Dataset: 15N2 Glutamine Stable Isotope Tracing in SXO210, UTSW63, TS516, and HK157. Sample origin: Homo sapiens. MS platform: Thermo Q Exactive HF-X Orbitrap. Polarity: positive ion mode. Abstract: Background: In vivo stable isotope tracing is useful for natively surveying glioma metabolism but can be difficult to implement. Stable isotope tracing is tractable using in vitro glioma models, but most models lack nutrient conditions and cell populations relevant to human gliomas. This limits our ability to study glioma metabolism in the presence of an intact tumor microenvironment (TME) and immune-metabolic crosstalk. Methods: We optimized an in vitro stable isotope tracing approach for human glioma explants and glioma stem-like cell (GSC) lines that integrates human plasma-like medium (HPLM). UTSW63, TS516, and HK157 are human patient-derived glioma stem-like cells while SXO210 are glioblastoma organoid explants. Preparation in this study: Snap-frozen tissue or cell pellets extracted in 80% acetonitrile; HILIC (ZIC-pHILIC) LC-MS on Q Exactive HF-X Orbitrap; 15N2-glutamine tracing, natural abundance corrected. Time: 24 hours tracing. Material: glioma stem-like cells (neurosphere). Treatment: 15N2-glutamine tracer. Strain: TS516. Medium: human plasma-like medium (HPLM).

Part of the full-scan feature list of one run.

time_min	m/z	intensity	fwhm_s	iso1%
13.90	224.832	6.6e4	9	-
13.90	496.869	6.0e4	12	-
13.90	223.080	4.1e4	27	-
13.90	588.798	3.6e4	50	-
13.90	132.084	3.2e4	18	-
13.90	338.935	2.9e4	14	-
13.90	355.010	2.7e4	7	-
13.92	431.083	1.1e5	185	-
13.92	293.987	9.6e4	83	-
13.92	554.814	7.1e4	49	-
13.92	220.966	5.5e4	27	-
13.92	139.111	5.3e4	18	-
13.92	403.178	4.5e4	26	-
13.92	112.895	3.6e4	59	-
13.92	72.044	3.1e4	41	-
13.92	455.813	2.9e4	28	-
13.92	676.798	2.8e4	56	-
13.92	337.933	2.7e4	16	-
13.92	84.064	2.3e4	26	-
13.94	149.023	3.3e5	214	-
13.94	122.084	8.4e4	18	-
13.94	149.044	4.2e4	42	-
13.94	83.061	4.0e4	19	-
13.94	300.961	3.8e4	35	-
13.96	132.076	3.1e5	5	-
13.96	293.003	7.3e4	81	-
13.96	536.858	4.6e4	76	-
13.96	228.231	3.8e4	77	-
13.96	240.995	3.8e4	12	-
13.96	454.876	3.6e4	29	-
13.96	263.081	3.6e4	16	-
13.96	513.893	2.7e4	14	-
13.96	139.988	2.5e4	16	-
13.98	298.993	1.2e5	112	-
13.98	153.063	6.2e4	27	-
13.98	104.107	4.6e4	35	-
13.98	122.096	4.1e4	39	-
13.98	110.060	3.8e4	42	-
14.00	198.000	2.2e5	116	-
14.00	496.866	6.8e4	89	-
14.00	690.793	3.9e4	19	-
14.02	299.977	9.5e4	138	-
14.02	140.001	7.6e4	19	-
14.02	386.152	3.6e4	15	-
14.02	156.980	3.1e4	15	-
14.02	373.954	2.9e4	36	-
14.04	187.126	5.2e4	30	-
14.04	470.788	4.7e4	69	-
14.04	147.076	3.7e4	48	-
14.04	195.122	3.4e4	37	-
14.04	300.940	3.0e4	27	-
14.04	204.097	3.0e4	26	-
14.04	454.867	2.8e4	18	-
14.06	138.058	9.0e4	22	-
14.06	180.086	3.9e4	15	-
14.06	112.075	3.5e4	14	-
14.06	328.159	3.1e4	23	-
14.06	786.781	2.9e4	8	-
14.06	223.000	2.9e4	9	-
14.08	447.114	2.5e5	234	-
14.08	120.047	5.2e4	20	-
14.08	171.131	3.4e4	20	-
14.08	432.084	3.1e4	20	-
14.10	405.198	5.8e4	27	-
14.10	392.873	5.7e4	29	-
14.10	495.882	5.6e4	54	-
14.10	109.076	5.4e4	22	-
14.10	341.017	4.2e4	35	-
14.10	77.071	3.9e4	35	-
14.10	150.026	3.2e4	32	-
14.10	355.010	3.2e4	14	-
14.10	476.795	2.9e4	29	-
14.12	122.106	7.2e4	79	-
14.12	90.074	4.6e4	12	-
14.12	129.065	3.7e4	54	-
14.12	317.004	3.0e4	12	-
14.12	517.863	3.0e4	50	-
14.12	296.101	2.8e4	19	-
14.14	224.834	5.8e4	9	-
14.14	88.021	4.4e4	40	-
14.14	434.866	3.5e4	77	-
14.14	159.112	3.0e4	48	-
14.14	250.038	2.8e4	16	-
14.16	158.012	3.6e4	43	-
14.16	330.072	3.3e4	57	-
14.16	370.120	3.2e4	12	-
14.18	239.094	1.8e5	251	-
14.18	385.151	1.1e5	124	-
14.18	296.925	8.8e4	81	-
14.18	117.065	3.9e4	14	-
14.18	118.068	3.7e4	9	-
14.18	360.863	3.6e4	58	-
14.18	178.035	3.0e4	12	-
14.19	114.066	1.7e5	28	-
14.19	144.065	4.9e4	62	-
14.19	335.014	4.8e4	23	-
14.19	145.007	4.0e4	23	-
14.19	164.929	3.6e4	18	-
14.19	240.094	3.3e4	36	-
14.19	436.895	3.0e4	13	-
14.19	545.996	2.9e4	18	-
14.21	160.096	3.2e4	46	-
14.21	194.102	3.0e4	19	-
14.21	353.933	2.7e4	19	-
14.23	179.060	1.7e5	92	-
14.23	203.052	1.4e5	50	-
14.23	264.010	1.1e5	112	-
14.23	75.056	6.3e4	5	-
14.23	215.027	3.4e4	32	-
14.23	110.071	3.4e4	13	-
14.23	438.883	2.9e4	76	-
14.25	464.141	2.1e5	178	-
14.25	203.060	1.1e5	83	-
14.25	258.021	9.7e4	95	-
14.25	453.878	6.3e4	105	-
14.25	125.071	6.1e4	51	-
14.25	307.017	5.0e4	46	-
14.25	274.943	3.4e4	51	-
14.25	266.865	3.4e4	6	-
14.25	276.977	2.8e4	25	-
14.27	95.060	2.9e5	375	-
14.27	144.023	2.0e5	87	-
14.27	317.987	8.6e4	106	-
14.27	346.981	8.5e4	89	-
14.27	232.061	4.1e4	48	-
14.27	206.066	3.1e4	60	-
14.27	268.132	3.1e4	58	-
14.27	143.106	2.9e4	39	-
14.29	104.992	9.9e4	27	-
14.29	202.068	3.7e4	46	-
14.29	221.070	3.5e4	81	-
14.29	168.945	2.7e4	27	-
14.29	722.741	2.6e4	42	-
14.29	171.132	2.6e4	15	-
14.31	463.145	3.1e5	233	-
14.31	189.073	1.3e5	54	-
14.31	163.018	7.5e4	61	-
14.31	316.954	4.1e4	28	-
14.31	178.986	3.3e4	33	-
14.31	241.010	3.1e4	13	-
14.31	204.098	2.9e4	15	-
14.31	186.029	2.9e4	19	-
14.31	356.891	2.5e4	20	-
14.33	95.085	7.5e4	66	-
14.33	312.899	5.9e4	35	-
14.33	159.076	4.7e4	28	-
14.33	237.115	4.5e4	85	-
14.33	494.848	3.7e4	30	-
14.33	480.851	2.9e4	12	-
14.33	240.094	2.9e4	14	-
14.33	322.076	2.7e4	27	-
14.35	81.070	1.9e5	122	-
14.35	369.120	1.0e5	89	-
14.35	207.158	4.2e4	14	-
14.35	97.064	3.2e4	13	-
14.35	148.096	2.8e4	9	-
14.37	136.061	1.9e5	23	-
14.37	126.055	6.3e4	29	-
14.37	193.001	5.3e4	22	-
14.37	252.048	3.9e4	18	-
14.37	810.740	3.5e4	77	-
14.37	85.051	2.5e4	15	-
14.39	109.101	3.7e4	121	-
14.39	90.074	3.6e4	12	-
14.39	190.071	3.0e4	34	-
14.39	241.091	2.6e4	38	-
14.41	248.034	8.9e4	29	-
14.41	216.011	7.8e4	87	-
14.41	185.050	6.4e4	38	-
14.41	180.044	4.5e4	13	-
14.41	144.982	3.7e4	11	-
14.41	419.314	3.4e4	18	-
14.41	456.810	2.8e4	26	-
14.41	214.983	2.5e4	14	-
14.41	164.929	2.3e4	11	-
14.43	150.112	3.7e5	133	-
14.43	161.050	1.3e5	67	-
14.43	200.058	6.2e4	8	-
14.43	146.081	6.2e4	60	-
14.43	224.834	4.6e4	8	-
14.43	245.070	3.8e4	12	-
14.43	138.058	3.4e4	11	-
14.43	120.023	3.4e4	14	-
14.45	74.060	3.5e5	247	-
14.45	86.060	1.5e5	117	-
14.45	359.027	6.9e4	122	-
14.45	250.024	3.1e4	11	-
14.45	141.065	2.5e4	26	-
14.47	225.042	1.0e5	73	-
14.47	122.085	4.2e4	8	-
14.47	219.026	3.6e4	49	-
14.47	542.813	3.1e4	21	-
14.47	121.101	3.1e4	41	-
14.49	171.149	3.8e5	4	-
14.49	227.060	1.4e5	94	-
14.49	556.852	5.3e4	5	-
14.49	432.083	4.7e4	7	-
14.49	786.780	3.7e4	6	-
14.49	294.917	3.3e4	12	-
14.49	148.060	3.2e4	21	-
14.49	185.986	3.1e4	22	-
14.49	112.075	3.0e4	18	-
14.49	404.175	2.9e4	12	-
14.55	98.071	1.2e5	4	-
14.70	163.017	4.2e4	6	-
14.70	73.046	2.8e4	6	-
14.72	114.073	1.5e5	7	-
14.74	149.044	1.7e5	7	-
14.80	81.070	3.9e5	6	-
14.81	448.115	2.7e4	12	-
14.83	186.033	1.3e5	13	-
14.83	162.033	6.9e4	13	-
14.83	147.065	6.5e4	6	-
14.83	73.047	6.4e4	11	-
14.83	163.017	6.1e4	8	-
14.83	144.023	4.7e4	6	-
14.83	282.049	3.9e4	7	-
14.83	224.832	3.6e4	7	-
14.83	223.087	3.4e4	6	-
14.83	205.028	3.3e4	11	-
14.83	221.145	3.2e4	8	-
14.83	145.007	2.9e4	11	-
14.83	283.047	2.8e4	7	-
14.83	266.998	2.6e4	8	-
14.83	99.080	2.5e4	11	-
14.93	132.076	1.7e5	6	-
14.95	147.076	4.8e4	5	-
14.95	148.060	3.2e4	5	-
14.95	405.179	2.4e4	14	-
14.97	224.830	4.2e4	5	-
14.99	329.164	2.9e4	12	-
15.03	84.081	4.1e5	8	-
15.03	124.086	2.3e5	15	-
15.03	87.080	2.3e4	12	-
15.05	123.079	6.3e4	7	-
15.07	149.044	3.5e5	12	-
15.07	221.144	5.2e4	9	-
15.07	81.045	4.2e4	9	-
15.07	371.232	2.6e4	18	-
15.09	98.071	8.7e4	19	-
15.11	221.024	4.5e4	15	-
15.13	250.055	2.4e4	8	-
15.17	122.081	3.8e5	18	-
15.17	73.047	1.8e5	14	-
15.17	85.039	2.9e4	16	-
15.17	91.057	2.4e4	5	-
15.19	102.055	2.9e4	12	-
15.21	83.060	6.9e4	7	-
15.26	241.097	2.7e4	28	-
15.28	312.132	1.6e5	23	-
15.28	150.048	2.7e4	13	-
15.28	156.076	2.5e4	13	-
15.30	224.084	4.5e4	20	-
15.30	280.120	3.2e4	10	-
15.30	390.123	2.9e4	10	-
15.32	221.089	1.0e5	12	-
15.32	136.061	8.7e4	16	-
15.32	163.029	6.1e4	9	-
15.32	370.967	3.2e4	31	-
15.32	313.982	2.5e4	10	-
15.34	375.101	2.4e4	14	-
15.36	206.023	2.4e4	15	-
15.38	140.001	4.8e4	14	-
15.38	389.126	4.6e4	13	-
15.40	145.018	4.8e4	20	-
15.42	240.094	2.8e5	41	-
15.42	90.073	1.2e5	23	-
15.42	109.101	1.1e5	18	-
15.42	329.159	8.2e4	29	-
15.42	133.085	7.9e4	13	-
15.42	330.157	6.4e4	31	-
15.42	388.148	5.9e4	14	-
15.42	221.066	3.6e4	27	-
15.42	221.073	3.2e4	17	-
15.42	77.578	2.8e4	19	-
15.42	124.024	2.8e4	13	-
15.44	73.047	1.8e5	9	-
15.44	298.098	9.9e4	12	-
15.44	299.096	7.1e4	7	-
15.44	107.085	6.3e4	9	-
15.44	226.045	5.4e4	14	-
15.44	295.197	5.3e4	10	-
15.46	149.023	4.0e5	10	10
15.46	198.096	2.8e5	10	-
15.46	205.028	2.5e5	22	-
15.46	143.106	2.2e5	12	-
15.46	237.115	2.0e5	32	-
15.46	297.081	2.0e5	24	-
15.46	74.060	2.0e5	10	-
15.46	91.054	1.7e5	12	-
15.46	209.028	1.3e5	10	-
15.46	136.021	1.3e5	16	-
15.46	121.101	1.2e5	17	-
15.46	153.127	1.1e5	17	-
15.46	99.055	7.4e4	10	-
15.46	127.111	6.9e4	14	-
15.46	210.010	6.9e4	10	-
15.46	266.998	6.6e4	17	-
15.46	258.951	6.5e4	9	-
15.46	262.110	5.4e4	12	-
15.46	343.014	4.9e4	9	-
15.46	199.180	4.6e4	13	-
15.46	85.065	4.4e4	17	-
15.46	189.091	4.3e4	13	-
15.46	211.008	4.3e4	8	-
15.46	77.071	4.3e4	17	-
15.46	251.094	4.2e4	7	-
15.46	103.086	4.1e4	12	-
15.46	348.069	4.1e4	15	-
15.46	98.060	3.5e4	14	-
15.46	146.002	3.4e4	13	-
15.46	167.106	2.8e4	10	-
15.48	163.017	4.1e5	16	-
15.48	299.060	3.8e5	13	-
15.48	95.085	3.2e5	21	-
15.48	147.065	3.1e5	13	-
15.48	226.042	3.0e5	22	-
15.48	227.021	1.5e5	18	-
15.48	388.126	1.3e5	31	-
15.48	405.174	1.3e5	8	-
15.48	132.083	9.5e4	10	-
15.48	180.086	9.2e4	12	-
15.48	187.037	9.1e4	9	-
15.48	93.070	8.4e4	17	-
15.48	145.122	8.3e4	10	-
15.48	315.109	6.6e4	12	-
15.48	238.110	6.4e4	9	-
15.48	206.102	6.3e4	10	-
15.48	161.096	5.8e4	10	-
15.48	102.997	5.2e4	12	-
15.48	144.065	4.6e4	14	-
15.48	129.091	4.0e4	10	-
15.48	171.137	3.6e4	13	-
15.48	373.114	3.6e4	10	-
15.48	72.044	3.5e4	12	-
15.48	350.014	3.4e4	13	-
15.48	77.567	2.9e4	19	-
15.48	228.021	2.5e4	8	-
15.50	102.091	2.5e5	17	-
15.50	130.049	2.3e5	18	-
15.50	282.049	2.3e5	12	-
15.50	73.047	2.1e5	7	-
15.50	208.031	2.0e5	12	-
15.50	241.091	2.0e5	41	-
15.50	164.091	1.9e5	23	-
15.50	227.039	1.7e5	20	-
15.50	175.118	1.6e5	10	-
15.50	334.910	1.5e5	10	-
15.50	102.013	1.4e5	12	-
15.50	221.022	1.3e5	5	-
15.50	240.097	1.3e5	32	-
15.50	79.054	1.1e5	24	-
15.50	150.044	1.1e5	7	-
15.50	368.894	9.1e4	7	-
15.50	102.055	8.3e4	9	-
15.50	73.065	7.9e4	10	-
15.50	115.036	7.4e4	6	-
15.50	187.029	7.3e4	14	-
15.50	121.064	6.4e4	13	-
15.50	346.980	6.1e4	8	-
15.50	250.037	6.0e4	8	-
15.50	300.859	5.0e4	13	-
15.50	221.076	4.8e4	20	-
15.50	86.042	4.5e4	24	-
15.50	115.074	4.3e4	21	-
15.50	190.070	4.1e4	7	-
15.50	73.774	3.8e4	19	-
15.50	365.104	3.5e4	12	-
15.50	121.007	3.1e4	12	-
15.50	268.977	3.1e4	7	-
15.51	145.007	4.0e5	12	-
15.51	188.091	3.6e5	20	-
15.51	313.112	3.5e5	34	-
15.51	73.065	1.6e5	27	-
15.51	311.944	1.5e5	12	-
15.51	84.044	1.5e5	22	-
15.51	318.937	1.3e5	9	-
15.51	390.876	1.3e5	9	-
15.51	179.990	1.2e5	9	-
15.51	233.967	1.1e5	10	-
15.51	224.830	1.1e5	19	-
15.51	322.076	1.0e5	9	-
15.51	275.923	9.1e4	10	-
15.51	98.975	7.6e4	9	-
15.51	210.990	7.1e4	7	-
15.51	466.139	7.1e4	10	-
15.51	222.984	7.1e4	9	-
15.51	167.055	7.0e4	10	-
15.51	73.047	7.0e4	5	-
15.51	93.021	6.4e4	15	-
15.51	157.122	5.8e4	12	-
15.51	190.088	5.7e4	8	-
15.51	298.081	5.7e4	10	-
15.51	280.983	5.6e4	5	-
15.51	94.929	4.9e4	13	-
15.51	117.102	4.5e4	13	-
15.51	299.077	4.0e4	13	-
15.51	256.120	3.8e4	23	-
15.51	111.080	3.7e4	13	-
15.51	142.948	3.4e4	14	-
